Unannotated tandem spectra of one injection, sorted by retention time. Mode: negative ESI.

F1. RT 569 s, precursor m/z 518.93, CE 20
328.97 165
334.98 265
353.02 149
354.95 341
374.95 260
398.92 199
414.90 140
418.92 280
438.93 268
458.91 351
473.23 273
478.92 265
498.93 240
518.93 999

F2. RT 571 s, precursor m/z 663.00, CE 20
299.02 216
317.03 223
438.93 381
458.90 690
474.99 251
478.95 251
498.92 244
518.91 395
522.89 345
542.85 251
602.85 273
622.88 237
642.89 395
662.88 999

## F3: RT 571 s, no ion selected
418.00 333
421.00 666
436.00 333
454.50 999

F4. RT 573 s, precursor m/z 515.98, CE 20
304.03 147
308.02 111
351.96 186
371.99 117
375.94 124
395.90 111
407.95 117
411.90 108
415.93 281
435.93 200
455.91 220
475.94 256
495.90 325
515.94 999

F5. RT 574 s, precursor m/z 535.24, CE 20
303.06 161
313.28 285
344.91 132
350.93 193
371.03 227
390.92 217
430.92 169
434.89 209
454.93 182
474.91 254
494.93 457
514.95 312
534.91 999
535.35 169

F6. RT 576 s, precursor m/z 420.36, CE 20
172.13 696
173.12 461
200.15 600
201.13 822
317.04 379
339.98 461
352.87 999
359.96 493
360.97 696
374.80 512
379.93 436
380.94 847
399.92 455
400.91 645

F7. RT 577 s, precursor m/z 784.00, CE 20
355.97 410
427.94 368
445.99 473
446.88 400
459.92 400
539.90 347
574.90 347
579.86 337
595.90 337
643.90 515
663.94 631
743.91 558
763.87 757
783.86 999

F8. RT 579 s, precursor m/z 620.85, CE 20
376.95 288
396.97 180
414.85 183
416.91 345
420.91 234
434.93 237
436.92 245
456.93 175
476.88 170
540.87 361
560.87 396
580.91 329
600.87 420
620.91 999

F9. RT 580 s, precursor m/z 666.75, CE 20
309.05 130
436.96 155
442.89 180
462.94 241
482.97 147
502.92 203
522.92 188
546.87 219
562.91 211
566.88 211
586.89 244
606.89 244
646.89 287
666.85 999

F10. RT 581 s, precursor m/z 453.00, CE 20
306.95 144
308.98 172
312.96 91
329.03 229
348.95 132
352.98 124
364.92 90
368.94 88
372.94 201
392.93 393
407.22 285
412.90 226
432.91 306
452.94 999

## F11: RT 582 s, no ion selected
446.60 999

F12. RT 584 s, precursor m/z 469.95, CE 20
305.98 235
314.03 114
323.97 119
325.95 107
327.97 107
345.95 152
352.86 127
365.91 181
383.86 118
389.98 134
409.94 212
429.93 262
449.97 264
469.91 999

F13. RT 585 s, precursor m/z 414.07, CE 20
130.99 154
137.15 133
157.01 217
172.17 181
308.01 171
309.96 161
313.95 125
334.01 275
345.98 223
353.95 559
373.93 330
394.01 394
395.86 190
413.93 999

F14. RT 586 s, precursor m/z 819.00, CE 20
322.97 304
327.14 476
500.86 428
524.81 314
576.91 342
578.98 314
588.85 323
594.90 466
612.88 342
614.90 485
634.92 428
658.97 361
798.86 485
818.81 999

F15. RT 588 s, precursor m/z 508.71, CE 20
317.00 285
322.99 259
324.97 263
344.96 458
364.93 342
380.96 432
386.98 293
408.91 368
428.92 312
440.93 252
448.88 390
468.90 552
488.91 537
508.92 999

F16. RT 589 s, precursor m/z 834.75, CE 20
363.04 388
382.90 456
412.95 310
416.96 301
434.93 330
510.97 466
528.91 388
586.90 359
590.89 592
627.00 524
630.92 417
674.85 320
794.82 340
834.83 999

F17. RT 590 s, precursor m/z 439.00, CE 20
314.97 159
318.98 167
330.98 128
334.99 159
338.94 149
351.01 115
352.84 172
358.96 250
374.91 183
378.94 380
398.93 250
418.91 403
420.90 106
438.92 999

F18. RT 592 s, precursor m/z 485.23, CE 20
189.05 24
312.27 275
313.29 999
313.85 40
361.23 29
484.96 26

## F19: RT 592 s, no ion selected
490.00 666
550.00 999

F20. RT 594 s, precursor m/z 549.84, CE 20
316.92 204
325.96 270
346.04 199
366.04 177
385.96 447
405.90 199
409.95 204
421.90 166
449.90 166
469.92 160
489.90 265
509.90 276
529.85 348
549.91 999

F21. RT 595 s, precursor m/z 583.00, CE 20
352.93 341
354.95 303
358.94 410
378.94 341
398.92 414
418.93 563
462.92 529
478.96 299
482.93 457
502.94 465
522.92 577
542.91 371
562.91 619
582.89 999

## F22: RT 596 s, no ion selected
489.57 999

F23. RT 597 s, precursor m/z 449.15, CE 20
304.99 192
325.00 128
328.96 205
334.98 121
344.95 103
348.94 164
364.95 169
368.93 210
388.95 280
402.98 107
408.94 287
412.78 110
428.88 415
448.94 999

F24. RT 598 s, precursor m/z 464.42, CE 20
158.95 452
186.95 945
207.03 589
299.98 246
301.00 999
316.92 479
318.86 246
320.95 397
340.91 561
366.90 369
384.95 369
404.91 260
424.86 589
444.88 657

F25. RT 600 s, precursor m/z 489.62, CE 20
297.99 124
306.13 139
326.10 124
353.95 124
358.05 139
361.95 209
365.92 143
383.91 124
389.98 190
428.95 178
429.91 376
449.87 380
469.90 244
489.93 999

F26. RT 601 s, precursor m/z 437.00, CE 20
272.98 191
308.96 166
312.97 308
313.19 133
316.95 175
329.04 104
332.94 175
336.97 140
352.98 146
356.97 355
376.95 329
396.93 371
416.92 444
436.90 999

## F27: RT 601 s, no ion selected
456.17 899
492.17 999
494.00 200
540.20 400

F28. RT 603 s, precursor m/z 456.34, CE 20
219.15 715
311.05 370
311.95 395
329.98 333
351.02 999
352.00 469
355.99 703
367.99 358
375.94 543
395.97 407
396.92 629
416.93 321
435.95 419
436.95 382

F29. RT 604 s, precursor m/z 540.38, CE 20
312.19 492
312.98 369
325.16 507
326.91 338
337.00 553
339.24 338
348.87 400
357.00 599
376.90 645
392.95 507
439.87 415
479.91 384
500.91 353
520.92 999

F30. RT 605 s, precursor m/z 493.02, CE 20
302.98 130
309.01 147
329.00 209
364.88 149
368.95 152
387.05 134
388.91 123
392.90 249
408.95 146
412.93 228
432.85 261
452.89 372
472.90 270
492.90 999

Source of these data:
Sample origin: Mus musculus
Mass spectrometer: ABI Sciex 5500 QTrap
Genotype: wild type
Time: embryonic day 18.5
Material: embryonic eye lens
Method: precursor scan 283, negative mode, C18
This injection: sample source: Eye lens tissue; chromatography: Reversed phase; Thermo Accucore C18 (100 x 4.6mm, 2um)
Dataset: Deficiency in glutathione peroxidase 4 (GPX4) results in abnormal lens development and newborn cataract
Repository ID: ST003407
